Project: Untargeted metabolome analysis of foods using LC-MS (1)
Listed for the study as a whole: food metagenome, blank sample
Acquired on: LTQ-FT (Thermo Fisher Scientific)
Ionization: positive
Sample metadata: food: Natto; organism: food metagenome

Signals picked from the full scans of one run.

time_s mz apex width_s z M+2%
726 964.823 2.2e5 69 - -
726 476.270 1.7e5 26 - -
726 395.688 1.4e5 22 - -
730 723.263 6.9e5 34 1 -
730 790.368 5.3e5 18 1 -
730 396.690 1.4e5 26 - -
733 690.303 3.9e5 19 - -
733 492.192 2.3e5 15 - -
737 398.202 1.2e6 15 - -
737 743.329 9.8e5 15 1 -
737 260.160 4.5e5 15 - -
737 372.186 4.3e5 22 - -
737 317.217 2.2e5 26 - -
737 747.086 1.5e5 23 - -
737 402.246 1.4e5 15 - -
741 501.313 7.7e5 19 - -
741 274.139 5.0e5 19 - -
741 320.145 4.9e5 19 - -
741 432.243 4.4e5 23 - -
741 251.161 4.0e5 15 - -
741 504.263 3.0e5 23 - -
741 797.301 2.1e5 15 - -
741 547.234 1.9e5 19 - -
741 289.150 1.5e5 23 - -
745 747.361 7.1e5 12 - -
745 461.235 3.2e5 20 - -
745 311.163 1.8e5 16 - -
749 526.250 1.1e6 16 - -
749 561.277 7.9e5 16 - -
749 281.142 6.8e5 20 - -
749 466.239 4.6e5 23 - -
749 599.278 4.0e5 24 - -
749 304.186 3.6e5 16 - -
749 347.155 2.8e5 35 - -
749 609.311 2.8e5 16 - -
749 522.203 2.4e5 53 - -
753 352.197 7.8e5 20 - -
753 443.225 7.5e5 20 - -
753 273.155 5.1e5 16 - -
753 318.129 2.8e5 16 - -
753 407.232 1.9e5 19 - -
753 347.228 1.8e5 16 - -
757 405.161 1.2e6 16 - -
757 374.239 3.5e5 31 - -
757 588.261 1.6e5 16 - -
760 536.283 8.4e5 16 - -
760 345.176 7.9e5 23 - -
760 223.634 5.3e5 23 - -
760 417.245 4.1e5 50 - -
760 347.192 2.7e5 24 - -
760 317.181 2.1e5 16 - -
760 618.307 1.8e5 20 - -
760 465.183 1.8e5 24 - -
760 517.303 1.3e5 19 - -
764 290.134 1.0e6 15 - -
764 591.297 7.8e5 12 - -
764 774.371 6.2e5 19 - -
764 460.274 4.7e5 27 - -
764 395.204 3.1e5 15 - -
764 387.690 2.6e5 15 - -
764 581.263 1.5e5 31 - -
764 331.160 1.4e5 19 - -
768 444.281 8.3e5 15 - -
768 256.132 6.1e5 19 - -
768 473.283 5.6e5 19 - -
768 403.230 3.7e5 19 - -
772 372.187 1.2e6 15 - -
772 286.150 1.2e6 15 - -
772 356.155 1.1e6 15 - -
772 383.695 9.6e5 19 2 -
772 590.314 6.5e5 11 - -
772 476.270 4.6e5 19 - -
772 360.187 3.7e5 27 - -
772 375.238 2.9e5 19 - -
772 962.240 2.6e5 31 - -
776 361.171 6.9e5 15 - -
776 389.237 6.9e5 11 - -
776 700.365 3.9e5 19 - -
776 274.139 3.5e5 19 - -
776 244.129 3.3e5 19 - -
776 448.204 3.0e5 12 - -
776 276.155 2.7e5 27 - -
779 288.155 5.2e5 16 - -
779 589.245 3.2e5 16 - -
779 345.224 2.8e5 31 - -
783 746.356 6.2e5 20 - -
783 819.382 3.8e5 16 - -
787 294.181 1.3e6 23 - -
787 387.271 6.1e5 20 - -
787 460.202 4.5e5 16 - -
792 338.182 8.1e5 16 - -
792 258.144 6.5e5 20 - -
792 341.181 5.2e5 20 - -
795 502.215 9.2e5 15 - -
795 701.384 6.0e5 19 - -
795 418.192 4.2e5 12 - -
795 577.243 2.9e5 15 - -
799 304.149 2.9e5 28 - -
803 463.750 1.1e6 12 - -
803 503.247 7.6e5 16 - -
